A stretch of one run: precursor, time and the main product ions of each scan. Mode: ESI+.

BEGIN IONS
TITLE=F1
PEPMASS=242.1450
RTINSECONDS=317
79.0504 59
83.0921 56
87.0307 59
93.0755 45
95.0884 41
109.1086 52
114.0887 66
114.9618 52
119.0757 66
124.0746 41
125.0616 100
130.0820 66
139.1139 41
141.0633 48
147.1102 55
148.9982 62
154.0782 44
157.0868 75
160.1022 66
161.0768 44
161.1104 100
166.0041 78
168.0562 42
169.0728 48
187.0223 41
197.1271 47
197.7880 47
198.0943 44
199.0945 88
199.1035 87
199.1120 42
199.1331 55
200.1033 66
217.7908 47
224.1053 61
224.1460 81
END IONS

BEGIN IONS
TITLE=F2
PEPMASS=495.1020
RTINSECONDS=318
69.9005 22
84.0464 28
125.1083 22
128.0722 25
147.0514 28
149.0267 30
164.1161 37
199.0940 51
204.9782 83
204.9882 100
205.9926 43
260.1386 39
263.0134 75
263.0265 44
265.1135 42
269.0985 33
272.1070 35
295.1208 26
302.9796 37
304.1823 36
321.0706 33
326.1667 23
328.1469 33
334.1101 22
348.1958 22
370.7657 24
380.4674 24
381.1593 24
396.1664 28
398.1139 27
405.2773 26
419.0714 23
435.2103 24
453.2290 26
455.0489 38
477.1641 34
END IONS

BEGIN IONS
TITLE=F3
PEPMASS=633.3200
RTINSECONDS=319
81.0711 17
117.0555 25
133.0871 100
143.1119 17
156.1429 85
174.0637 19
205.0555 19
205.1000 21
209.1090 51
243.1172 19
276.1708 18
302.1321 18
306.1348 25
314.1461 26
331.1314 35
355.0914 29
412.1992 19
412.2564 26
416.1108 35
426.0246 29
435.1920 23
441.7561 19
451.3063 38
458.1317 17
519.0572 29
520.6838 37
524.3122 26
568.1927 27
588.2253 18
598.1182 20
610.9079 20
611.4117 37
615.2377 28
616.2186 24
617.2071 31
625.7568 21
END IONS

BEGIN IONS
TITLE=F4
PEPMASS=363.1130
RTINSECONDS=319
111.0861 6
112.1086 9
132.0786 6
136.0997 7
139.0383 8
149.0220 23
150.0581 6
157.0859 100
171.0693 6
189.1213 5
202.0033 6
211.1623 10
215.1291 7
220.1522 9
220.1712 5
221.0022 7
247.0528 29
247.0622 46
247.0772 26
247.0912 7
247.1306 9
248.0769 8
263.1309 9
275.1630 8
279.1556 5
289.1550 5
303.1648 5
305.0992 86
305.1343 15
306.0927 7
317.1762 5
322.1702 7
323.1546 12
331.1572 5
345.2003 12
346.1972 7
END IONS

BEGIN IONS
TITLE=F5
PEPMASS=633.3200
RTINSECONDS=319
89.0676 67
107.0547 44
133.0847 84
134.0886 39
147.0646 59
151.1004 37
192.1019 35
219.0772 49
228.1405 53
259.0226 49
265.1094 100
274.1450 69
325.1913 37
356.1701 35
370.2337 44
429.0081 39
455.0359 95
462.2314 36
464.7493 43
469.3007 63
472.2933 67
479.3607 37
480.2690 49
496.9735 56
506.0132 71
509.3922 84
557.8090 44
572.3522 55
611.3854 80
611.4080 39
616.2473 73
617.2837 53
624.9780 45
630.3457 87
END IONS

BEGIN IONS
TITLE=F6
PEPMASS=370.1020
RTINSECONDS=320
114.0910 5
119.0498 3
147.0449 14
182.1279 2
197.1147 3
293.0761 3
293.0880 2
303.0634 3
309.0770 6
320.0901 26
320.1039 18
321.0771 100
322.0816 10
338.1002 29
338.1143 10
339.1110 7
END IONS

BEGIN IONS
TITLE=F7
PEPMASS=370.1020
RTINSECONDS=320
112.1142 3
147.0439 22
163.0121 2
237.1688 3
243.1227 4
259.1876 2
282.2334 2
293.0763 4
293.0878 2
293.0980 2
302.0927 3
303.0776 4
309.0432 3
309.0793 11
311.1801 3
312.0523 3
320.0922 40
321.0768 100
321.1052 9
322.0805 18
338.1044 47
339.1013 11
END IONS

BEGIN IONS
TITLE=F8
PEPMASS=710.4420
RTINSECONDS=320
87.0472 45
89.0617 40
103.0810 36
133.0787 26
133.0835 68
145.0611 33
147.0470 23
147.0964 25
221.1358 34
226.0173 44
239.1467 25
249.0871 30
265.1631 24
295.0712 24
318.8890 42
360.2250 35
392.1284 32
410.1934 34
441.2017 23
444.6612 30
485.1581 34
486.3335 100
513.2285 23
523.1204 33
535.2820 29
543.0037 24
552.6475 30
568.7136 32
583.8045 26
662.8674 55
668.3815 24
677.1091 43
693.4405 44
700.9918 24
702.9996 37
710.4410 48
END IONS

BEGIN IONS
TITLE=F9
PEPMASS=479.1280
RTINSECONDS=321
149.0237 24
157.0496 3
179.0326 17
207.0657 55
208.0691 3
215.0530 8
247.0591 8
255.0856 9
265.1078 100
266.1113 9
273.0897 3
273.1003 5
287.0898 4
305.0994 7
363.1411 2
375.1060 20
376.1089 3
421.1113 9
END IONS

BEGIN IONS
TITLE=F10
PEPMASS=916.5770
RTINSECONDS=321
87.0415 6
89.0606 5
131.0857 4
133.0871 12
175.0916 3
177.1086 15
221.1444 21
258.2089 3
352.2086 5
353.2182 6
367.2834 4
397.2649 3
407.1964 3
431.0644 4
441.2849 4
478.1664 3
496.2242 3
523.7958 3
566.1818 3
630.7123 3
677.0737 3
683.0555 5
705.4617 3
812.5018 3
853.2056 3
863.4017 3
880.2582 3
883.5103 3
899.5386 28
900.2806 5
900.5231 4
900.5605 11
901.5621 3
904.7240 4
909.0499 3
916.5820 100
END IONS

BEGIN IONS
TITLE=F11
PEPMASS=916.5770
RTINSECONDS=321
89.0559 4
173.1246 16
219.1251 7
221.1421 9
263.1446 6
310.2305 4
447.1789 5
479.7585 20
488.1247 5
520.1295 6
548.9337 4
567.2809 4
573.3829 5
579.1841 7
584.9315 4
609.7135 9
633.3278 5
641.0642 8
665.4100 7
673.2749 4
677.2250 6
732.1777 5
732.2223 4
740.9687 25
831.2660 14
838.3854 9
842.4387 10
871.1079 6
889.2162 7
899.5281 14
899.5518 18
900.5498 20
904.6027 6
907.3127 4
909.2368 6
916.5782 100
END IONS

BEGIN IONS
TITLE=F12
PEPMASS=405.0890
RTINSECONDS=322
99.0498 4
101.0226 11
102.0341 3
141.0558 6
149.0252 26
159.0668 32
170.9987 7
171.0128 4
180.9929 3
186.0971 6
191.1448 3
207.0651 23
207.0781 3
213.1012 4
213.2096 3
235.0981 4
238.1474 3
242.1447 3
246.1969 5
247.0576 100
247.0739 21
248.0631 6
265.1069 35
265.1296 5
266.0999 4
287.0915 9
287.1966 4
288.0991 7
291.1723 3
303.1891 5
305.0999 10
308.0594 6
347.1700 3
362.2095 4
370.2357 3
388.1747 3
END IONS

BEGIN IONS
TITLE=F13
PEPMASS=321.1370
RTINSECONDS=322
93.0689 7
105.0460 8
105.0706 7
113.0720 13
114.0952 11
121.1077 10
123.0545 11
133.0904 7
135.0853 6
135.1207 11
138.0962 8
146.0299 6
149.0193 9
156.0787 8
156.1066 7
157.0364 8
157.0998 13
176.0768 6
176.1148 6
182.0785 6
193.0896 9
193.0991 8
201.1263 7
202.0750 5
219.0445 8
233.1327 10
240.1531 8
244.1328 9
263.1144 18
263.1230 64
264.1390 7
281.1370 9
294.0955 6
303.1620 100
304.1431 8
321.1345 7
END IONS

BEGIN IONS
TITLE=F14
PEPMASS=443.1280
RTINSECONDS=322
59.0547 2
149.0284 2
171.0681 3
177.1172 2
192.1642 3
215.0909 6
220.0967 3
229.0701 100
230.0753 7
243.0316 2
251.1633 3
253.1565 5
269.0969 4
281.2490 4
295.0456 3
344.0950 2
362.1819 4
364.1805 2
407.3175 3
443.1273 3
END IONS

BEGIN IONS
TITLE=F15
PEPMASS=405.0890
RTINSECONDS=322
70.0704 2
99.0449 3
100.1183 4
101.0244 12
135.1221 2
149.0243 26
159.0560 3
159.0667 17
160.0754 2
170.9951 3
181.0541 3
199.0833 3
207.0647 13
247.0600 100
248.0630 3
257.0973 3
261.0323 2
265.1058 24
265.1198 6
266.1075 7
287.0934 7
305.1040 4
306.1013 3
346.2354 3
365.1536 2
END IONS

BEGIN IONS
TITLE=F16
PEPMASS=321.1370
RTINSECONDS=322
95.0480 7
102.1248 6
105.0365 7
106.0248 7
122.0707 6
123.0576 8
123.0636 11
124.0800 9
133.0345 6
134.0570 6
145.1040 7
146.0554 15
159.0499 6
175.1388 8
191.1341 5
193.0829 7
193.0937 21
193.1220 6
195.0727 7
207.0295 10
216.1429 9
229.1131 7
239.0898 8
240.1013 10
259.1688 5
262.1196 7
262.1424 8
263.1252 38
264.1259 10
276.1991 9
280.1606 7
303.1571 100
304.1568 33
304.1720 11
306.1737 6
321.1338 14
END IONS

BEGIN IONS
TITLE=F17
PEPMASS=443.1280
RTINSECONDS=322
107.0533 3
113.0207 4
149.0224 5
149.0299 7
157.0562 5
162.1253 4
172.1034 2
192.1670 3
193.0424 3
202.1258 3
215.0892 3
216.0951 3
217.0580 5
229.0683 100
230.0715 8
232.1393 5
237.0678 3
237.0788 3
238.1451 4
240.2239 3
251.0843 3
262.0630 7
268.1736 5
269.0935 6
269.1052 15
282.0908 3
332.1356 4
339.1543 3
342.2169 2
358.1528 2
362.1632 2
383.2366 3
385.1254 3
386.1166 4
413.7583 3
422.1767 2
END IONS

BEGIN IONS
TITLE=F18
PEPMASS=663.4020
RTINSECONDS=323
87.0491 8
89.0607 38
89.0653 12
99.0851 7
113.1024 22
133.0873 100
177.1085 32
177.1177 14
178.0745 7
178.1260 7
205.1101 7
207.0665 10
283.1744 17
309.2118 6
311.2049 7
357.0199 7
399.0310 10
439.8740 7
461.0982 6
502.6118 12
507.6565 12
541.3349 7
565.2372 7
579.0287 7
605.4153 7
613.9598 8
626.2817 18
643.2858 9
645.3373 7
647.3855 9
649.7881 13
END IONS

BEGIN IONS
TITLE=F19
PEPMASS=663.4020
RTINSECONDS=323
89.0630 51
99.0809 28
113.1043 38
117.0558 26
131.0689 35
133.0827 100
175.0959 28
177.1131 92
187.0678 24
219.1204 27
221.1398 29
224.1529 18
293.1931 26
305.1970 18
309.1919 32
404.6561 28
471.2084 20
472.2107 30
491.1706 29
497.2566 28
534.2449 23
548.1834 25
550.8527 30
559.7237 21
560.0389 21
578.0250 21
623.3141 22
626.7936 17
636.3444 29
646.2136 24
647.2900 26
647.3284 27
663.3934 51
END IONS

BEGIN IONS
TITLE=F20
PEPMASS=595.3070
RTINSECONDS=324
128.0739 52
140.0716 35
165.1323 46
207.0629 100
207.0777 40
216.1279 41
229.0420 43
238.1489 60
265.1116 91
294.1877 86
331.0998 52
334.0771 35
368.0552 32
379.1971 39
381.1216 69
383.1885 85
404.1084 65
443.1705 58
445.1762 32
450.1302 34
460.8144 40
466.2926 31
470.2046 33
479.1400 36
479.1536 40
487.3603 36
489.1626 39
504.2515 31
510.1241 68
521.8843 33
522.3732 37
549.3944 71
578.2805 36
587.2733 39
END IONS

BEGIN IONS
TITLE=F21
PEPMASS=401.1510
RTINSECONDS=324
100.1123 48
101.1374 49
109.0369 41
113.1186 40
120.0838 40
159.0750 44
165.0588 40
167.1321 42
176.1489 55
177.1381 40
196.1716 55
204.0743 38
215.0653 48
224.0983 42
232.1345 42
246.1550 44
252.0741 95
255.0382 71
256.1722 41
258.1723 53
275.1841 44
295.1596 70
302.1114 44
309.1547 62
317.0953 53
319.1739 50
319.1918 50
321.0983 38
321.1564 41
333.7846 100
339.2567 52
341.1320 48
360.1104 37
383.2021 92
384.1781 47
393.2124 37
END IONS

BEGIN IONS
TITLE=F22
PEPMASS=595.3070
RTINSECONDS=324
93.0695 22
98.0955 25
157.0582 53
207.0714 71
229.0481 42
229.0614 47
237.1836 40
237.8457 22
246.1948 22
261.0811 22
281.1876 29
345.1047 44
381.1272 39
389.8086 36
401.2390 28
416.1539 26
432.3855 22
443.7165 21
447.2570 22
454.3407 36
471.7205 26
479.1057 25
479.1544 100
491.0976 34
491.1714 26
525.7113 34
526.4575 25
536.1543 36
538.3125 28
551.2136 29
552.1744 24
552.4464 31
555.1534 32
577.3222 22
579.2807 48
586.2475 92
END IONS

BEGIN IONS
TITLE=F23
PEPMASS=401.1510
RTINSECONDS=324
100.1070 32
107.0469 32
111.0489 27
114.0892 54
151.0902 26
164.1148 31
185.1202 25
202.1344 31
207.0977 33
213.0785 87
219.1000 24
221.0272 26
229.1187 29
231.8552 24
232.1313 32
236.1439 100
239.1010 28
241.2168 23
244.0723 37
255.0948 29
258.1098 34
271.1438 37
271.1700 26
274.1120 41
297.1523 23
301.1557 22
308.2812 23
309.0961 33
319.1598 44
320.0962 83
327.2824 39
343.1698 36
361.0869 32
361.1624 26
383.1727 41
401.1542 43
END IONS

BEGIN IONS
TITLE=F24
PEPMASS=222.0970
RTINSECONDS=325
69.0703 3
77.0431 5
91.0559 9
95.9797 4
96.9371 4
96.9791 3
99.9326 4
105.0717 6
110.0705 5
111.0501 8
115.0523 3
119.0904 4
120.1070 3
121.0886 7
122.0562 3
123.0204 6
123.0653 11
132.0850 3
135.0773 3
137.0982 3
149.1292 4
161.0157 5
166.0829 3
170.1189 3
179.0674 3
181.0612 3
181.0949 11
191.0701 5
193.0875 13
194.0969 3
194.1455 4
204.0645 3
206.0924 5
207.1056 100
208.1114 11
220.1089 7
END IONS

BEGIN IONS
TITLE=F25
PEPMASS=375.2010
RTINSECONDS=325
72.0833 28
83.0925 63
97.0325 38
100.1110 33
104.0589 26
107.0507 30
112.1076 28
116.0721 27
117.0710 31
142.0905 36
159.0710 31
174.1458 27
202.9861 54
203.0750 38
218.1528 28
219.1760 43
226.0961 27
231.0696 42
233.1496 30
242.1233 29
248.1918 28
256.1321 38
274.1632 28
274.1726 46
294.1704 45
295.0916 27
321.1486 29
334.1443 43
335.1489 100
335.1999 28
339.0738 33
357.2220 30
358.0994 33
358.1153 32
358.2383 37
375.2051 37
END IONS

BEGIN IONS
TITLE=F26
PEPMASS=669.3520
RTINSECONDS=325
125.1021 23
146.1179 34
171.0713 34
173.0598 28
226.1324 33
261.1211 30
318.1769 66
319.9920 23
361.1355 23
391.2074 23
402.1672 45
412.2742 100
440.0092 27
445.6540 33
447.0526 23
447.1121 25
452.2497 22
454.5484 25
508.2362 25
513.0767 23
518.1631 24
524.1473 57
525.2054 24
527.1565 38
531.1026 23
551.7266 32
572.9012 23
588.2231 29
606.0713 23
625.2817 50
629.2166 24
634.3410 25
640.3100 26
651.2240 43
652.2808 45
661.0120 52
END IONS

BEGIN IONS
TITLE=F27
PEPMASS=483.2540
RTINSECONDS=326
89.0610 100
133.0847 94
134.0903 13
144.0775 37
161.1413 12
166.0801 17
177.1071 33
177.1158 71
201.1159 15
202.1391 13
207.0694 12
221.1430 13
243.0859 18
250.1296 14
254.2103 14
267.1166 16
267.1397 20
268.2071 15
331.1816 12
334.2418 12
337.6822 15
366.1398 19
402.1582 13
412.1220 14
423.2158 17
436.3477 13
END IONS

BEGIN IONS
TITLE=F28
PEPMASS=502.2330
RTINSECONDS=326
149.0253 41
154.1331 40
164.0709 42
167.9937 36
178.0875 33
206.0982 51
207.0643 72
219.0654 38
235.2098 30
238.1038 48
265.1048 68
289.0891 31
303.0967 36
317.1572 48
317.6685 90
327.0845 64
327.1019 48
345.0825 38
347.1115 40
361.0447 34
367.0616 100
375.1004 43
390.3088 51
391.0976 44
391.1095 66
403.0949 89
403.1077 80
413.2137 32
435.3317 58
454.7199 32
458.2146 58
458.2327 69
459.1621 64
480.7318 32
484.1958 35
END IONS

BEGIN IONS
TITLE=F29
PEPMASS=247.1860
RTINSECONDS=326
83.0613 97
84.0629 2
91.0613 2
124.0894 2
128.0661 3
129.0675 2
144.9218 2
148.0779 10
148.0898 3
149.0236 3
159.1211 3
165.1394 100
166.0873 10
166.0964 6
166.1287 2
166.1391 7
185.0898 2
END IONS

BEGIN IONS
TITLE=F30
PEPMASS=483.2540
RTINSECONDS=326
87.0493 22
89.0610 98
122.0664 18
133.0844 100
136.0954 14
144.0760 56
149.0213 14
165.0610 22
177.1119 18
178.1203 19
207.0619 32
216.9819 15
221.1408 17
301.2497 14
339.2427 14
365.2599 33
383.2007 14
385.1570 20
385.2090 15
425.0161 22
426.1544 15
435.2121 15
437.1646 13
446.3648 13
483.2478 30
END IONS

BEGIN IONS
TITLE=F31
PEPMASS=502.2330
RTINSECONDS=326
101.0607 15
112.1121 17
149.0223 14
155.0718 14
207.0747 19
219.7428 14
223.1540 13
234.0825 14
236.1351 37
251.1542 16
265.1066 100
265.1228 16
268.2170 20
305.1001 31
307.1430 13
323.0807 23
339.1401 13
341.1513 17
345.0766 14
367.0644 26
370.3138 14
375.1133 19
387.2207 14
391.0959 16
403.0994 28
403.1172 21
404.0922 16
439.2433 17
458.2250 17
459.1993 14
473.2612 14
475.2213 26
485.2215 14
END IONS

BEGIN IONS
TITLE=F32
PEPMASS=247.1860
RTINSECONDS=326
83.0604 97
84.0646 3
93.0387 3
105.0795 2
124.0829 4
124.0929 4
148.0767 5
148.0876 3
163.0422 2
165.1391 100
166.1417 9
166.1530 2
167.0868 2
189.0917 2
END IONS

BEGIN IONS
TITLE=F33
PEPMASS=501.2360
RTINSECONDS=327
106.0635 44
121.0268 60
133.0816 32
207.0644 46
210.1505 45
219.0354 43
229.0447 59
265.1041 71
265.1192 40
269.0383 41
276.7274 26
305.1011 77
324.1235 29
337.1140 36
338.6965 86
353.7545 31
361.0183 26
363.1488 46
403.0868 38
403.1019 93
412.2558 28
420.3248 47
425.0829 49
425.1230 32
426.1933 75
446.3018 27
453.3126 28
456.9379 56
457.2691 31
468.1910 27
470.2181 29
472.2582 100
472.2747 26
472.7437 34
472.7589 44
473.2398 59
END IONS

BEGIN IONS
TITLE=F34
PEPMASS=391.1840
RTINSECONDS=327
83.0859 19
112.1126 29
113.1093 18
114.0879 22
114.0953 17
121.1040 22
125.0660 17
131.0948 35
145.0999 18
147.1227 48
149.0261 100
150.0308 30
171.0121 41
189.0436 34
207.0579 14
207.0667 20
213.2059 17
217.1021 19
220.0943 15
227.1745 18
229.0519 83
230.0598 23
235.1764 14
248.1215 20
275.1070 14
275.1349 26
286.1191 33
291.0683 15
340.2861 19
345.1726 17
346.2043 15
373.1775 18
374.1608 20
END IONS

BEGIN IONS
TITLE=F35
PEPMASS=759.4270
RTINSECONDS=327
86.0975 1
167.0557 1
211.8983 1
260.1274 1
345.0991 1
355.1219 1
432.0742 1
440.1464 1
474.1488 1
517.6217 1
522.7685 1
524.2145 1
536.1528 1
543.0878 1
565.1495 1
578.1530 1
597.1458 1
598.3523 1
609.2584 1
632.2734 1
642.5570 1
647.7588 2
697.3567 1
697.5974 1
711.6491 1
715.1913 1
715.7333 1
738.9546 1
742.1546 1
749.3426 1
754.4021 1
759.4366 100
END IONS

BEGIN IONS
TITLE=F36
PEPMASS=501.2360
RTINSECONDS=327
117.0374 19
117.0562 22
121.0311 53
145.0786 22
187.0755 36
188.0461 28
200.1093 32
229.0405 20
232.1848 20
234.1318 24
242.1239 22
265.1108 100
277.0687 31
294.0992 24
298.1063 22
305.0883 21
347.1141 20
350.1971 22
381.2023 23
403.0994 67
416.2235 21
419.1534 21
423.1775 18
435.3217 27
443.0995 32
457.1387 20
465.2928 26
472.2478 28
472.2637 36
472.2946 46
483.1995 25
483.2724 22
484.2171 23
484.3233 32
491.9300 26
493.7577 30
END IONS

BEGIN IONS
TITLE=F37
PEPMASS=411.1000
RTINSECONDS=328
98.0592 4
99.0469 2
102.0591 2
111.0833 3
112.1127 3
116.0775 2
129.0562 8
138.1311 3
151.0328 3
157.0495 31
157.0778 3
165.1010 3
167.1339 4
196.9948 3
197.0404 28
197.0487 15
198.0421 3
199.1877 2
215.0826 5
215.0950 18
216.1020 4
231.0806 3
235.1229 3
237.0747 100
238.0707 5
238.0821 7
248.0935 3
261.0914 2
268.1321 3
280.1728 2
289.1861 3
293.1134 2
305.1920 2
331.1492 4
353.1754 4
364.1395 2
END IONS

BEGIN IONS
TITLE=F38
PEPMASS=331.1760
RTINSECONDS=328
93.0726 6
114.0940 10
121.0733 5
121.1082 4
122.0232 23
134.0425 4
150.0161 44
150.0258 28
151.0760 5
157.0878 6
167.0463 100
168.0503 14
172.0973 7
183.0713 4
188.0987 6
188.1142 5
191.0634 5
192.1423 6
204.0417 5
219.0665 5
221.0600 4
221.1178 5
230.1355 6
231.0565 5
231.1592 11
243.1421 7
250.0821 7
250.1232 4
259.1183 4
291.0737 12
291.1409 8
291.1696 14
294.2565 4
313.1932 5
316.0848 5
317.0991 6
END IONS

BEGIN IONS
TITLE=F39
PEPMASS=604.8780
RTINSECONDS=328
112.1181 35
121.0215 25
149.0238 39
155.0535 25
173.1155 37
215.0963 29
233.0798 62
250.2040 26
269.0731 100
286.0935 33
303.1145 28
305.1499 30
317.7345 32
321.1718 25
324.2706 29
328.1552 39
335.1144 32
395.1242 64
395.1511 60
399.0912 28
417.7765 38
420.1017 30
429.3482 25
433.1947 31
439.1693 46
443.1554 30
451.2850 54
460.1223 31
495.6937 25
508.2277 31
553.1384 44
560.2324 25
565.1978 31
END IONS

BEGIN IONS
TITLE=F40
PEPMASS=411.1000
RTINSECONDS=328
71.0119 4
87.0484 7
98.1051 5
114.0890 5
114.0976 3
129.0547 7
151.0410 5
154.1149 3
157.0495 17
158.0536 5
166.1311 3
171.0280 5
175.0959 4
187.1134 3
197.0450 46
198.0469 4
198.0547 4
199.1156 3
215.0919 43
216.0998 4
216.1411 3
228.1235 3
237.0741 100
237.0901 14
238.0741 10
238.0861 8
254.2160 3
266.2258 5
274.1957 3
275.0923 3
275.1024 3
329.1873 3
349.0800 5
350.1409 7
370.2161 8
394.2041 6
END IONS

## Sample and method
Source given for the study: cover crops
Preparation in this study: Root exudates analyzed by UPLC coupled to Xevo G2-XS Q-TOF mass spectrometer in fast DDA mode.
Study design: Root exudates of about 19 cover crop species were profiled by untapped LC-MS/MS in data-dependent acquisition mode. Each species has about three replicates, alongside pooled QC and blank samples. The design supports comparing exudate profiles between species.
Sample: material: root exudate
Title: CoverCrop RootExudates LCMS/MS DDA
Keywords: cover crops
Repository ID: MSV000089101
